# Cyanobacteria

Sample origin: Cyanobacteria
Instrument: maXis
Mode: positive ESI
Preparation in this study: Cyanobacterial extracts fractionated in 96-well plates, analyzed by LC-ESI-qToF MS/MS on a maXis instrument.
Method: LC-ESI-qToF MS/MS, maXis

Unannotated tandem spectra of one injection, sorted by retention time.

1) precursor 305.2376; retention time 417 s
mz 105.067 abund 677, mz 111.121 abund 626, mz 135.118 abund 847, mz 165.124 abund 626, mz 171.123 abund 762, mz 179.065 abund 745, mz 189.090 abund 779, mz 201.038 abund 660, mz 213.125 abund 593, mz 219.081 abund 796, mz 232.962 abund 762, mz 239.077 abund 948, mz 242.062 abund 847, mz 261.080 abund 779, mz 263.158 abund 847, mz 273.996 abund 999, mz 275.196 abund 626, mz 283.153 abund 609, mz 285.173 abund 626, mz 303.135 abund 626, mz 303.223 abund 695, mz 303.260 abund 626

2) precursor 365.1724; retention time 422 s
mz 77.879 abund 75, mz 100.083 abund 63, mz 114.970 abund 72, mz 142.126 abund 64, mz 149.063 abund 67, mz 156.140 abund 61, mz 180.113 abund 77, mz 196.079 abund 61, mz 197.073 abund 78, mz 226.955 abund 80, mz 235.096 abund 63, mz 268.262 abund 129, mz 269.269 abund 61, mz 286.347 abund 60, mz 289.220 abund 66, mz 290.245 abund 999, mz 294.947 abund 60, mz 317.206 abund 63, mz 324.883 abund 64, mz 332.896 abund 66, mz 335.078 abund 81, mz 363.276 abund 84

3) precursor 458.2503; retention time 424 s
mz 133.092 abund 999, mz 162.049 abund 387, mz 169.091 abund 741, mz 226.954 abund 725, mz 258.069 abund 612, mz 261.105 abund 709, mz 265.935 abund 580, mz 287.196 abund 612, mz 311.785 abund 693, mz 337.304 abund 580, mz 353.862 abund 596, mz 369.248 abund 612, mz 401.117 abund 837, mz 402.238 abund 596, mz 422.227 abund 837, mz 423.228 abund 837, mz 427.178 abund 661, mz 455.302 abund 709

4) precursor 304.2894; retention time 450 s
mz 109.100 abund 999, mz 179.039 abund 699, mz 223.100 abund 779, mz 229.968 abund 799, mz 235.161 abund 879, mz 257.191 abund 739, mz 263.900 abund 799, mz 273.133 abund 879

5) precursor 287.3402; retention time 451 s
mz 100.933 abund 593, mz 137.057 abund 534, mz 149.036 abund 500, mz 185.015 abund 604, mz 215.012 abund 511, mz 247.170 abund 407, mz 258.716 abund 418, mz 259.084 abund 581, mz 268.301 abund 999, mz 275.257 abund 569, mz 285.287 abund 453, mz 285.324 abund 569

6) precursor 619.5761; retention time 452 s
mz 117.070 abund 29, mz 137.992 abund 31, mz 143.024 abund 32, mz 149.895 abund 35, mz 163.069 abund 29, mz 171.987 abund 57, mz 182.065 abund 29, mz 304.261 abund 156, mz 304.835 abund 32, mz 311.297 abund 42, mz 322.259 abund 29, mz 324.901 abund 35, mz 329.159 abund 29, mz 337.099 abund 174, mz 338.107 abund 31, mz 338.245 abund 999, mz 339.247 abund 252, mz 340.174 abund 230, mz 340.241 abund 43, mz 341.175 abund 48, mz 350.903 abund 31, mz 564.269 abund 31

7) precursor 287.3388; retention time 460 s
mz 125.098 abund 402, mz 129.886 abund 482, mz 136.006 abund 471, mz 159.081 abund 551, mz 202.902 abund 505, mz 205.105 abund 448, mz 207.105 abund 563, mz 220.935 abund 999, mz 227.131 abund 436, mz 257.242 abund 563, mz 267.159 abund 528, mz 268.160 abund 413, mz 275.715 abund 620, mz 284.290 abund 517, mz 285.172 abund 965

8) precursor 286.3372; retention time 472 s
mz 103.090 abund 368, mz 107.970 abund 360, mz 117.084 abund 352, mz 137.099 abund 368, mz 139.916 abund 287, mz 171.074 abund 639, mz 179.009 abund 393, mz 179.033 abund 303, mz 196.875 abund 352, mz 205.048 abund 336, mz 219.185 abund 336, mz 220.934 abund 614, mz 240.884 abund 483, mz 241.127 abund 442, mz 244.882 abund 459, mz 248.216 abund 410, mz 259.139 abund 999, mz 284.293 abund 639, mz 284.333 abund 246

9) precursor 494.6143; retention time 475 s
mz 145.035 abund 822, mz 173.053 abund 690, mz 200.133 abund 690, mz 226.950 abund 529, mz 265.031 abund 602, mz 266.897 abund 602, mz 288.924 abund 999, mz 292.860 abund 617, mz 300.911 abund 543, mz 311.294 abund 587, mz 329.279 abund 661, mz 340.863 abund 558, mz 350.934 abund 764, mz 362.211 abund 587, mz 379.235 abund 734, mz 398.904 abund 617, mz 410.168 abund 661, mz 416.086 abund 529, mz 449.267 abund 558, mz 465.384 abund 543, mz 475.311 abund 734, mz 486.339 abund 617

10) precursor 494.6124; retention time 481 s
mz 141.070 abund 239, mz 155.090 abund 228, mz 158.962 abund 217, mz 165.014 abund 228, mz 226.950 abund 337, mz 242.286 abund 212, mz 271.125 abund 250, mz 273.065 abund 261, mz 281.071 abund 223, mz 288.918 abund 999, mz 289.937 abund 239, mz 291.982 abund 228, mz 347.925 abund 206, mz 418.799 abund 228, mz 422.844 abund 320, mz 424.902 abund 272, mz 438.080 abund 223, mz 447.776 abund 201, mz 448.834 abund 234, mz 451.363 abund 250, mz 491.299 abund 217, mz 492.371 abund 244

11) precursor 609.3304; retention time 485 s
mz 226.945 abund 423, mz 356.957 abund 360, mz 460.232 abund 474, mz 475.206 abund 392, mz 476.225 abund 626, mz 477.226 abund 411, mz 485.228 abund 455, mz 489.227 abund 417, mz 500.228 abund 537, mz 504.204 abund 386, mz 507.198 abund 461, mz 515.239 abund 436, mz 531.225 abund 550, mz 533.256 abund 493, mz 550.255 abund 860, mz 551.246 abund 582, mz 551.278 abund 999, mz 559.231 abund 423, mz 560.238 abund 386, mz 563.266 abund 367, mz 591.264 abund 493, mz 607.353 abund 442

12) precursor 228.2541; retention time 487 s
mz 125.133 abund 433, mz 131.002 abund 409, mz 139.984 abund 307, mz 143.932 abund 338, mz 143.956 abund 283, mz 145.925 abund 323, mz 145.954 abund 346, mz 147.115 abund 323, mz 149.131 abund 315, mz 166.955 abund 362, mz 168.992 abund 346, mz 176.118 abund 449, mz 186.116 abund 291, mz 186.958 abund 999, mz 199.022 abund 315, mz 209.154 abund 283, mz 210.221 abund 299, mz 211.126 abund 464
